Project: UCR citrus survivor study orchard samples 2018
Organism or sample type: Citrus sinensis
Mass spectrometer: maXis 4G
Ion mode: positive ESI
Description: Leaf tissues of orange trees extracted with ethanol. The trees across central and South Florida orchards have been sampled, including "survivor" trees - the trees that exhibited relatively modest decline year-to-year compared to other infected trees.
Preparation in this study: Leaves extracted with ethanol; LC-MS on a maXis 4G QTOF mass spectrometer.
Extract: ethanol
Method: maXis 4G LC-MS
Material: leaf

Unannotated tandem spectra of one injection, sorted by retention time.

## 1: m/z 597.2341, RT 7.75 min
m/z          int
=========================
147.082      0.065
157.095      0.081
161.096      0.074
165.092      0.095
185.132      0.069
203.136      0.057
221.151      0.314
287.056      0.078
299.195      0.056
350.135      0.057
378.190      0.054
379.128      0.063
411.070      0.057
451.209      0.055
465.189      0.062
475.213      0.099
479.257      0.066
493.225      0.058
507.235      0.069
525.247      0.108
553.240      0.194
597.231      1.000

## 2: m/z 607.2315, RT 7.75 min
m/z          int
=========================
228.075      0.063
229.091      0.149
243.172      0.128
270.080      0.065
286.059      0.111
315.998      0.075
345.236      0.230
346.209      0.072
346.244      0.147
349.141      1.000
350.152      0.126
369.142      0.071
373.170      0.063
386.127      0.069
416.863      0.068
441.220      0.066
472.504      0.072
542.295      0.060
549.253      0.071
563.369      0.065
581.242      0.098
605.430      0.090

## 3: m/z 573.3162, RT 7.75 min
m/z          int
=========================
81.028       0.369
107.088      0.190
125.055      0.278
159.114      0.145
184.107      0.151
189.055      0.130
243.170      0.405
250.146      0.151
251.069      0.178
265.084      0.139
267.033      0.133
281.212      0.166
303.010      0.142
328.164      0.142
345.238      1.000
346.245      0.196
349.141      0.867
350.137      0.202
379.080      0.184
420.211      0.142
460.178      0.142
537.290      0.136

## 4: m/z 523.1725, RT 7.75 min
m/z          int
=========================
85.065       0.103
161.049      0.081
177.165      0.081
178.045      0.079
197.077      0.070
224.956      0.149
236.065      0.072
265.082      1.000
266.084      0.272
266.204      0.072
267.098      0.145
281.076      0.309
285.111      0.072
293.207      0.094
320.026      0.081
349.057      0.092
369.247      0.077
393.315      0.077
449.244      0.088
474.503      0.107
479.337      0.079
484.386      0.081

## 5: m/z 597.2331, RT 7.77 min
m/z          int
=========================
95.086       0.173
165.091      0.305
187.113      0.167
203.143      0.236
207.136      0.150
221.153      0.536
247.168      0.170
286.201      0.158
287.056      0.334
337.106      0.190
350.147      0.343
463.222      0.153
465.185      0.225
465.227      0.285
475.208      0.179
476.217      0.170
493.222      0.216
507.236      0.196
525.249      0.248
594.298      0.153
595.336      0.320
597.230      1.000

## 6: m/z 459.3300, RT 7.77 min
m/z          int
=========================
93.071       0.056
127.028      0.035
137.059      0.045
138.140      0.031
147.119      0.049
161.018      0.040
173.134      0.031
183.051      0.067
211.075      0.060
226.100      0.031
226.956      0.031
229.086      0.319
255.076      0.035
284.001      0.044
331.050      0.048
335.267      0.040
341.168      0.032
410.177      0.034
447.008      0.040
457.028      0.040
457.370      0.088
459.330      1.000

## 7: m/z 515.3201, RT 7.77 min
m/z          int
=========================
107.085      0.053
163.155      0.056
171.110      0.066
189.052      0.056
190.857      0.055
193.122      0.059
205.052      0.073
229.088      0.131
239.013      0.053
259.097      0.450
262.963      0.053
279.148      0.056
280.059      0.050
285.029      0.062
289.952      0.068
313.167      0.055
313.262      0.101
388.674      0.095
448.147      0.052
512.534      0.053
513.276      0.062
515.317      1.000

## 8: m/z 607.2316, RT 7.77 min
m/z          int
=========================
95.087       0.138
125.058      0.083
133.066      0.072
183.106      0.071
185.036      0.074
197.070      0.095
206.126      0.069
229.087      0.093
244.171      0.129
259.099      0.088
266.027      0.086
345.244      0.252
349.142      1.000
350.151      0.341
363.190      0.086
367.161      0.088
379.188      0.079
386.117      0.112
491.146      0.098
539.203      0.095
549.211      0.114
575.148      0.071

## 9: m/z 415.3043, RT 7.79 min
m/z          int
=========================
95.086       0.057
111.094      0.055
114.064      0.070
155.014      0.063
171.098      0.086
187.079      0.063
213.161      0.058
244.073      0.062
245.120      0.058
259.115      0.078
272.074      0.062
277.147      0.058
299.027      0.060
308.116      0.070
341.185      0.063
345.244      0.143
346.071      0.067
350.902      0.075
355.211      0.058
387.119      0.073
389.085      0.136
415.305      1.000

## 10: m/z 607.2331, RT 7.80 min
m/z          int
=========================
95.084       0.068
125.057      0.081
133.106      0.077
212.158      0.068
213.052      0.108
215.119      0.067
243.179      0.075
244.189      0.086
272.095      0.063
280.125      0.077
281.076      0.096
282.077      0.111
297.045      0.084
319.166      0.068
345.244      0.139
346.248      0.108
349.142      1.000
350.140      0.173
371.096      0.082
463.201      0.070
491.141      0.094
515.393      0.082

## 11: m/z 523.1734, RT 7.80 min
m/z          int
=========================
109.103      0.102
140.069      0.142
197.083      0.181
215.052      0.102
218.036      0.130
244.089      0.110
249.058      0.102
264.928      0.108
265.087      1.000
266.086      0.433
267.100      0.340
268.094      0.119
278.142      0.105
281.081      0.884
285.109      0.258
295.148      0.116
299.096      0.178
319.036      0.108
354.071      0.136
451.017      0.108
521.116      0.102
521.200      0.105

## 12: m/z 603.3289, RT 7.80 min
m/z          int
=========================
81.032       0.144
125.058      0.166
139.075      0.128
166.095      0.107
223.147      0.091
243.172      0.289
281.078      0.112
283.088      0.091
297.037      0.103
343.215      0.109
345.241      1.000
346.238      0.219
349.143      0.845
351.052      0.096
353.102      0.086
361.065      0.098
362.256      0.118
363.191      0.102
392.264      0.100
418.178      0.096
600.420      0.223
601.422      0.084

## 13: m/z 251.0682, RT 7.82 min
m/z          int
=========================
109.066      0.087
109.100      0.039
121.101      0.058
137.058      0.120
150.033      0.054
153.979      0.044
161.136      0.089
186.003      0.054
186.947      0.051
193.119      0.046
195.069      0.038
196.072      0.043
227.092      0.041
230.070      0.061
233.158      0.043
251.067      1.000

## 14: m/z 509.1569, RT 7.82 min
m/z          int
=========================
109.100      0.109
155.013      0.216
173.021      0.134
241.052      0.093
250.947      0.107
251.068      0.535
257.156      0.091
265.085      0.185
266.094      0.091
269.210      0.091
281.079      1.000
282.083      0.121
299.089      0.130
300.091      0.086
303.045      0.123
339.289      0.766
340.292      0.366
343.195      0.095
457.233      0.117
490.193      0.080
506.239      0.080
507.285      0.123

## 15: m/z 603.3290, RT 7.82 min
m/z          int
=========================
81.031       0.132
125.057      0.228
173.077      0.099
181.085      0.147
182.972      0.094
183.095      0.214
193.116      0.113
221.156      0.336
229.082      0.101
243.176      0.156
272.074      0.147
281.083      0.291
290.093      0.113
314.007      0.094
345.242      0.668
346.248      0.137
349.142      1.000
350.137      0.142
440.232      0.111
446.220      0.106
558.985      0.127
600.422      0.147

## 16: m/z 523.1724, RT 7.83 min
m/z          int
=========================
140.070      0.069
177.127      0.053
258.989      0.059
265.084      1.000
266.083      0.138
267.099      0.286
272.929      0.059
274.180      0.058
281.080      0.311
297.109      0.119
299.068      0.078
299.093      0.183
306.116      0.083
392.288      0.065
410.123      0.065
420.152      0.078
454.706      0.055
458.710      0.065
467.545      0.059
480.472      0.058
482.679      0.072
487.653      0.053

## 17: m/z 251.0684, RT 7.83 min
m/z          int
=========================
80.946       0.045
107.085      0.029
115.966      0.071
137.061      0.048
139.996      0.056
141.019      0.020
166.086      0.052
191.074      0.043
191.108      0.051
195.062      0.054
217.074      0.040
223.172      0.031
228.030      0.057
251.069      1.000

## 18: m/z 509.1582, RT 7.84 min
m/z          int
=========================
121.103      0.128
155.009      0.110
189.057      0.110
213.045      0.076
221.192      0.086
251.069      0.705
259.103      0.130
265.081      0.424
267.103      0.143
269.092      0.076
281.008      0.131
281.078      1.000
282.082      0.242
299.085      0.200
339.295      0.734
340.305      0.198
373.659      0.081
422.833      0.106
450.996      0.075
463.070      0.076
475.282      0.177
507.275      0.094

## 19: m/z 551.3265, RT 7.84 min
m/z          int
=========================
163.074      0.068
167.077      0.064
169.090      0.066
175.092      0.066
182.094      0.107
194.095      0.090
198.134      0.143
200.109      0.104
212.106      0.182
229.083      0.123
238.157      0.086
268.171      1.000
269.182      0.121
271.102      0.066
324.155      0.083
327.154      0.092
389.096      0.078
425.091      0.093
443.115      0.076
445.261      0.097
475.207      0.068
533.320      0.133

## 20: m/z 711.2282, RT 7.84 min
m/z          int
=========================
97.062       0.242
124.125      0.179
130.046      0.179
201.091      0.215
275.060      0.238
301.119      0.224
313.137      0.282
335.174      0.179
351.008      0.211
430.189      0.202
442.168      0.637
465.332      0.377
538.527      0.179
539.193      0.175
549.383      0.175
585.236      1.000
586.243      0.273
587.246      0.327
639.249      0.197
644.663      0.273
690.101      0.175
711.235      0.193

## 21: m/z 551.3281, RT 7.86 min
m/z          int
=========================
113.097      0.116
155.087      0.091
182.096      0.249
183.102      0.110
189.048      0.098
194.009      0.091
200.113      0.142
212.105      0.224
221.114      0.094
236.137      0.091
250.162      0.105
258.130      0.096
267.100      0.137
268.140      0.096
268.170      1.000
269.168      0.203
271.019      0.091
321.142      0.110
327.156      0.205
371.073      0.224
401.128      0.178
533.322      0.242

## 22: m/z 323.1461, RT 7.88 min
m/z          int
=========================
173.059      0.052
182.951      0.054
183.082      0.119
197.136      0.051
211.077      0.111
217.994      0.054
223.079      0.056
227.030      0.052
229.086      0.065
233.038      0.063
239.072      0.198
241.045      0.054
255.065      0.153
259.100      0.061
272.076      0.069
281.079      0.312
282.078      0.061
289.017      0.057
290.079      0.055
297.115      0.135
299.083      0.170
323.149      1.000

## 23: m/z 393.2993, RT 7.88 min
m/z          int
=========================
133.064      0.096
133.100      0.237
134.846      0.100
135.079      0.125
156.038      0.104
165.130      0.168
167.145      0.106
177.158      0.092
189.056      0.094
191.082      0.102
207.141      0.088
229.083      0.098
291.092      0.094
292.196      0.082
303.049      0.094
313.042      0.127
347.256      0.364
348.266      0.086
350.154      0.110
391.208      0.135
391.273      0.086
393.294      1.000

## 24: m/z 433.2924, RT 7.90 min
m/z          int
=========================
133.064      0.073
151.116      0.067
158.966      0.073
171.111      0.075
228.061      0.071
235.990      0.073
257.191      0.067
262.104      0.069
296.069      0.082
319.216      0.067
347.170      0.073
367.178      0.118
369.238      0.118
387.249      0.100
388.259      0.093
389.263      0.069
397.202      0.069
403.123      0.071
415.279      0.078
416.289      0.084
420.146      0.073
433.294      1.000

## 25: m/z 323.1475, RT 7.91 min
m/z          int
=========================
96.045       0.146
131.001      0.089
155.086      0.136
171.073      0.078
185.059      0.073
191.089      0.076
213.061      0.071
217.135      0.071
229.050      0.111
239.068      0.109
260.103      0.067
271.101      0.111
281.080      0.738
281.133      0.065
282.080      0.173
285.118      0.075
290.088      0.136
297.116      0.124
299.088      0.073
299.991      0.085
311.069      0.176
323.152      1.000

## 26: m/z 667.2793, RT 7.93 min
m/z          int
=========================
243.170      0.087
345.242      0.368
349.149      0.099
423.168      0.064
435.189      0.064
450.206      0.060
462.196      0.064
463.176      0.141
464.178      0.072
475.189      0.067
477.203      0.065
505.177      0.061
535.243      0.074
591.242      0.077
592.222      0.068
607.249      0.151
608.257      0.066
621.260      0.083
635.261      0.062
649.263      0.077
652.255      0.074
667.281      1.000

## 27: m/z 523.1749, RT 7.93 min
m/z          int
=========================
123.041      0.069
136.041      0.060
171.101      0.060
173.131      0.075
225.063      0.064
229.085      0.086
233.135      0.060
261.190      0.077
265.080      1.000
266.082      0.077
267.043      0.077
267.092      0.209
277.186      0.060
281.077      0.255
293.133      0.071
299.104      0.098
305.096      0.064
451.495      0.060
489.039      0.074
489.553      0.066
491.665      0.078
505.336      0.071

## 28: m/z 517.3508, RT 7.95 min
m/z          int
=========================
121.108      0.056
123.117      0.054
135.118      0.051
221.064      0.056
227.085      0.060
239.125      0.074
243.102      0.076
245.111      0.054
259.099      0.181
271.133      0.074
283.189      0.057
297.942      0.053
304.077      0.065
305.086      0.062
338.054      0.056
399.138      0.062
401.158      0.053
503.337      0.072
515.214      0.088
515.337      0.057
515.372      0.053
517.349      1.000

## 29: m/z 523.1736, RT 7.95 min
m/z          int
=========================
141.022      0.090
165.049      0.085
189.107      0.083
216.144      0.083
245.137      0.109
265.083      1.000
266.083      0.184
267.100      0.357
269.078      0.192
281.079      0.518
282.076      0.149
316.116      0.087
331.203      0.116
380.118      0.121
403.189      0.132
423.191      0.111
470.230      0.128
479.678      0.106
481.545      0.116
488.228      0.090
497.223      0.104
521.364      0.121

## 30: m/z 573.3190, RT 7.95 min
m/z          int
=========================
119.085      0.129
125.058      0.221
133.102      0.129
183.101      0.256
191.102      0.136
203.168      0.139
243.172      0.338
244.174      0.268
250.055      0.136
263.095      0.155
301.147      0.142
311.085      0.142
330.047      0.155
345.242      1.000
346.246      0.265
349.058      0.132
349.143      0.748
383.161      0.170
448.217      0.132
450.146      0.132
531.742      0.136
546.222      0.136

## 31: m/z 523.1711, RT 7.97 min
m/z          int
=========================
133.102      0.068
149.097      0.068
194.014      0.070
231.086      0.082
265.082      1.000
266.066      0.071
266.095      0.131
267.090      0.145
267.165      0.071
273.067      0.075
281.082      0.270
283.085      0.117
284.224      0.080
299.087      0.185
396.670      0.073
397.171      0.078
398.121      0.085
400.161      0.089
422.228      0.085
433.253      0.078
485.334      0.084
506.175      0.096

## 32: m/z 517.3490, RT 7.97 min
m/z          int
=========================
112.992      0.087
115.037      0.087
132.985      0.094
175.031      0.094
226.015      0.106
229.055      0.087
229.090      0.167
233.139      0.116
259.100      0.522
260.070      0.101
260.108      0.089
275.170      0.089
323.195      0.101
334.111      0.106
337.118      0.099
341.206      0.121
351.141      0.087
391.141      0.109
445.436      0.114
503.379      0.094
515.280      0.109
517.349      1.000

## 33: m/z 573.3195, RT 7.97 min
m/z          int
=========================
81.031       0.098
125.055      0.230
163.147      0.143
177.060      0.089
183.103      0.093
231.044      0.093
243.171      0.321
251.070      0.145
289.127      0.087
303.724      0.087
306.108      0.106
309.107      0.100
345.237      1.000
346.249      0.278
349.072      0.126
349.140      0.750
350.126      0.095
389.094      0.089
391.165      0.089
394.977      0.093
481.338      0.117
522.195      0.111

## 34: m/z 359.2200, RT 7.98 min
m/z          int
=========================
95.015       0.090
99.045       0.131
125.097      0.106
141.121      0.131
151.080      0.081
165.133      0.122
183.014      0.131
185.061      0.199
205.056      0.084
218.046      0.103
229.079      0.081
236.141      0.103
245.150      0.090
247.079      0.112
267.034      0.081
274.189      0.103
280.111      0.109
286.044      0.087
302.044      0.128
340.151      0.137
357.163      0.087
359.222      1.000

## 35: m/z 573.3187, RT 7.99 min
m/z          int
=========================
81.033       0.207
93.070       0.244
119.087      0.108
125.058      0.383
159.114      0.102
199.027      0.115
233.101      0.100
243.171      0.404
263.122      0.100
267.121      0.102
273.988      0.100
313.134      0.102
327.156      0.150
331.063      0.102
332.670      0.144
338.157      0.134
345.241      1.000
346.242      0.262
349.086      0.102
349.141      0.824
417.929      0.100
571.278      0.163

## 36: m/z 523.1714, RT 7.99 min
m/z          int
=========================
123.042      0.100
136.124      0.088
205.086      0.088
213.083      0.088
229.086      0.182
258.032      0.107
265.082      1.000
266.085      0.277
267.101      0.204
272.065      0.090
281.080      0.896
283.110      0.123
293.151      0.088
293.197      0.123
296.983      0.107
371.113      0.121
411.134      0.126
418.705      0.092
440.683      0.097
469.234      0.102
508.514      0.126
520.376      0.135

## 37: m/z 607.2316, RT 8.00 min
m/z          int
=========================
139.006      0.048
150.093      0.043
182.125      0.049
192.996      0.043
263.068      0.040
273.082      0.044
281.085      0.089
291.089      0.045
319.147      0.043
340.880      0.040
345.241      0.095
346.242      0.054
349.143      1.000
350.144      0.183
351.166      0.044
386.109      0.052
403.198      0.058
436.008      0.052
455.189      0.047
465.098      0.042
519.225      0.051
604.397      0.053

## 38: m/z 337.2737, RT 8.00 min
m/z          int
=========================
81.071       0.239
83.086       0.140
85.062       0.148
94.074       0.198
95.084       0.366
97.067       0.173
125.022      0.169
135.002      0.123
144.001      0.152
157.019      0.169
164.148      0.148
165.130      0.148
234.158      0.123
253.018      0.140
253.989      0.123
261.117      0.144
271.045      0.140
287.116      0.222
308.199      0.185
317.687      0.144
335.216      0.247
337.270      1.000

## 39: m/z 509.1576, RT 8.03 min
m/z          int
=========================
124.939      0.133
170.981      0.278
228.087      0.043
244.058      0.041
245.018      0.060
251.067      0.129
252.069      0.063
263.032      0.082
263.061      0.041
265.085      0.204
269.084      0.117
272.100      0.041
281.081      0.531
282.080      0.128
299.085      0.047
300.103      0.060
372.129      0.044
461.206      0.082
507.246      1.000
507.328      0.151

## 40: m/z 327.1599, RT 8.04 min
m/z          int
=========================
156.088      0.029
168.057      0.035
183.082      0.089
185.059      0.036
203.035      0.042
211.074      0.070
217.052      0.043
227.069      0.030
239.071      0.325
241.051      0.137
241.085      0.049
243.105      0.028
253.089      0.048
254.093      0.056
255.066      0.107
259.100      0.052
271.100      0.333
272.099      0.063
285.112      0.241
286.117      0.053
297.113      0.188
327.161      1.000

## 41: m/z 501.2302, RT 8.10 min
m/z          int
=========================
118.920      0.308
136.930      0.111
164.963      0.185
182.974      0.302
197.077      0.120
200.985      0.182
203.036      0.135
227.080      0.129
229.089      0.135
230.088      0.126
243.048      0.123
243.104      0.226
259.098      0.463
281.076      0.211
319.197      0.246
337.208      0.346
349.153      0.126
415.179      0.164
459.215      0.117
473.199      0.197
499.337      0.185
501.232      1.000

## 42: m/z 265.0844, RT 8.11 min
m/z          int
=========================
99.082       0.203
126.966      0.115
159.032      0.119
163.026      0.132
170.967      0.198
172.950      0.141
175.037      0.110
177.042      0.260
177.963      0.101
207.064      0.097
207.089      0.167
224.153      0.075
241.019      0.128
241.085      0.084
255.065      0.150
256.064      0.159
257.065      0.181
259.893      0.110
265.086      1.000

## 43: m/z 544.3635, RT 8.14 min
m/z          int
=========================
121.102      0.198
134.048      1.000
135.114      0.249
144.057      0.266
147.083      0.240
164.962      0.228
173.097      0.375
175.115      0.333
200.982      0.266
204.086      0.224
212.120      0.291
223.098      0.270
243.062      0.240
251.181      0.460
259.107      0.308
377.325      0.312
380.215      0.266
411.329      0.207
421.230      0.224
441.200      0.215
460.072      0.253
501.233      0.312

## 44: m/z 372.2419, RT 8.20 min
m/z          int
=========================
97.100       0.032
100.113      0.046
109.099      0.037
131.001      0.060
135.116      0.044
142.159      0.181
147.118      0.033
196.111      0.198
242.139      0.066
261.220      0.082
303.048      0.029
317.177      0.076
335.188      0.120
335.252      0.042
349.272      0.075
353.280      0.051
370.369      0.666
372.243      1.000

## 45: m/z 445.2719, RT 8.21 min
m/z          int
=========================
89.060       0.047
98.985       0.089
133.088      0.246
142.924      0.050
155.011      0.195
155.098      0.053
177.115      0.074
183.044      1.000
188.103      0.056
199.126      0.040
245.223      0.043
263.235      0.150
375.250      0.075
376.253      0.042
403.193      0.042
443.231      0.100
443.276      0.104
443.332      0.069

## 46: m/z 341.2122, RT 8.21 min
m/z          int
=========================
81.068       0.026
123.043      0.210
151.116      0.020
156.089      0.028
170.948      0.018
172.016      0.023
172.893      0.018
173.024      0.018
182.980      0.028
194.112      0.025
231.207      0.017
267.031      0.020
267.116      0.021
275.055      0.028
277.111      0.017
303.131      0.020
305.088      0.025
313.068      0.028
339.134      0.025
339.185      0.029
339.271      0.021
341.213      1.000

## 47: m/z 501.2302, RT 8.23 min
m/z          int
=========================
113.068      0.122
123.038      0.156
145.101      0.116
158.931      0.138
182.975      0.248
200.984      0.266
214.991      0.138
229.082      0.266
233.070      0.144
234.061      0.119
259.093      0.584
319.195      0.190
337.198      0.343
353.190      0.125
394.124      0.131
455.496      0.128
463.234      0.122
473.195      0.385
476.280      0.141
477.780      0.125
478.228      0.119
501.233      1.000

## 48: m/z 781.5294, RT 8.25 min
m/z          int
=========================
89.062       0.006
265.090      0.007
281.134      0.007
297.114      0.006
301.257      0.006
335.276      0.006
338.168      0.006
348.220      0.007
429.201      0.006
432.740      0.006
485.267      0.010
503.340      0.006
541.119      0.006
575.493      0.006
575.992      0.006
600.073      0.007
653.723      0.006
760.495      0.006
777.567      0.015
777.985      0.008
778.585      0.016
781.528      1.000

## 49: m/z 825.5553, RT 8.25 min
m/z          int
=========================
109.101      0.019
125.098      0.015
133.099      0.019
142.073      0.014
168.145      0.011
206.126      0.011
223.002      0.011
293.214      0.010
365.308      0.014
418.243      0.011
474.054      0.013
499.058      0.011
501.221      0.018
503.341      0.019
507.243      0.016
529.392      0.015
543.357      0.013
549.204      0.011
588.137      0.011
608.845      0.011
739.645      0.012
825.556      1.000

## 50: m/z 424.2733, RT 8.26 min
m/z          int
=========================
85.103       0.139
89.061       0.090
107.087      0.053
124.046      0.041
131.076      0.044
133.086      0.061
169.087      0.055
182.087      0.042
217.194      0.044
264.087      0.043
270.161      0.053
273.799      0.047
288.927      0.042
331.225      0.055
332.113      0.043
353.690      0.048
395.071      0.042
409.342      0.044
421.211      0.044
421.769      0.095
422.259      0.071
424.274      1.000

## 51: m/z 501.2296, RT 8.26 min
m/z          int
=========================
136.931      0.176
149.028      0.180
164.961      0.363
202.030      0.150
227.057      0.157
259.099      0.229
261.033      0.202
263.059      0.150
264.060      0.150
270.192      0.154
278.130      0.191
338.205      0.288
342.255      0.146
393.118      0.191
397.284      0.191
445.204      0.146
455.177      0.217
462.497      0.183
468.297      0.172
473.198      0.296
485.519      0.146
501.230      1.000

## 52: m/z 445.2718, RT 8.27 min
m/z          int
=========================
98.981       0.088
145.104      0.135
147.116      0.135
155.010      0.201
164.152      0.081
181.082      0.084
183.043      1.000
197.079      0.101
230.097      0.084
237.141      0.088
253.142      0.091
259.162      0.113
259.983      0.091
283.158      0.086
293.061      0.098
302.102      0.106
310.216      0.088
325.287      0.086
345.202      0.081
391.661      0.101
442.658      0.111
443.340      0.147

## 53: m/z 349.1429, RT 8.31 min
m/z          int
=========================
90.975       0.048
100.049      0.046
109.103      0.038
147.082      0.032
180.144      0.041
182.091      0.046
207.136      0.065
215.030      0.028
215.141      0.021
237.027      0.033
274.105      0.042
309.207      0.036
311.065      0.042
326.091      0.042
327.193      0.029
332.053      0.044
332.277      0.041
342.807      0.040
343.053      0.046
347.249      0.015
347.302      0.036
349.143      1.000

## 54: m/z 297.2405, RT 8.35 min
m/z          int
=========================
83.083       0.030
91.056       0.028
99.983       0.028
124.111      0.035
132.971      0.030
137.095      0.032
143.142      0.031
153.022      0.029
158.034      0.032
175.040      0.104
179.994      0.032
185.101      0.033
197.187      0.034
211.144      0.030
231.048      0.034
231.100      0.047
250.148      0.034
250.938      0.030
264.075      0.048
264.987      0.030
283.089      0.035
297.240      1.000

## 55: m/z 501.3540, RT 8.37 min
m/z          int
=========================
95.085       0.064
102.064      0.054
124.938      0.044
147.040      0.048
147.117      0.047
203.103      0.069
212.106      0.067
213.060      0.054
259.097      0.146
263.115      0.044
273.141      0.046
274.103      0.048
349.160      0.044
351.084      0.048
365.130      0.058
371.161      0.076
374.661      0.048
375.167      0.049
390.939      0.051
421.749      0.050
499.265      0.058
501.356      1.000

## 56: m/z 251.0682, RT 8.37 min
m/z          int
=========================
84.961       0.063
95.084       0.087
115.041      0.113
133.928      0.037
137.058      0.054
175.036      0.072
177.098      0.070
182.971      0.061
183.093      0.059
190.039      0.085
191.066      0.104
195.063      0.063
205.072      0.046
210.972      0.054
235.102      0.050
249.109      0.045
249.185      0.037
251.069      1.000

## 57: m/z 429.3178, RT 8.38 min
m/z          int
=========================
107.085      0.030
117.070      0.031
123.113      0.029
127.043      0.030
137.064      0.035
156.038      0.031
164.109      0.040
173.118      0.029
177.085      0.030
213.052      0.030
225.071      0.032
226.947      0.036
229.143      0.031
241.056      0.033
247.082      0.030
262.219      0.029
286.072      0.037
293.128      0.030
364.074      0.030
385.199      0.049
422.215      0.031
429.319      1.000

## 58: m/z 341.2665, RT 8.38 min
m/z          int
=========================
95.048       0.095
95.082       0.072
97.066       0.115
119.058      0.101
133.064      0.086
135.114      0.086
149.127      0.101
151.978      0.092
158.994      0.112
160.120      0.069
185.061      0.089
211.085      0.083
223.077      0.069
229.085      0.075
239.040      0.121
240.228      0.078
249.140      0.092
283.032      0.095
309.059      0.106
311.081      0.086
339.132      0.095
341.267      1.000

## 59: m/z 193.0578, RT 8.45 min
m/z          int
=========================
97.992       0.118
124.035      0.165
128.016      0.048
130.075      0.147
133.088      0.143
135.043      0.596
143.025      0.114
151.931      0.118
152.032      0.574
152.063      0.107
156.140      0.129
160.081      0.114
161.036      1.000
161.093      0.074
170.039      0.338
173.047      0.125
179.047      0.206
187.039      0.140

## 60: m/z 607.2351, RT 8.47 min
m/z          int
=========================
159.116      0.042
243.166      0.093
244.169      0.041
281.214      0.043
291.166      0.043
310.888      0.043
345.238      0.063
346.242      0.104
349.143      1.000
350.141      0.238
351.147      0.049
351.255      0.045
377.163      0.049
378.099      0.050
389.134      0.054
414.259      0.045
417.183      0.057
474.191      0.044
487.280      0.042
491.761      0.046
534.219      0.042
536.353      0.044
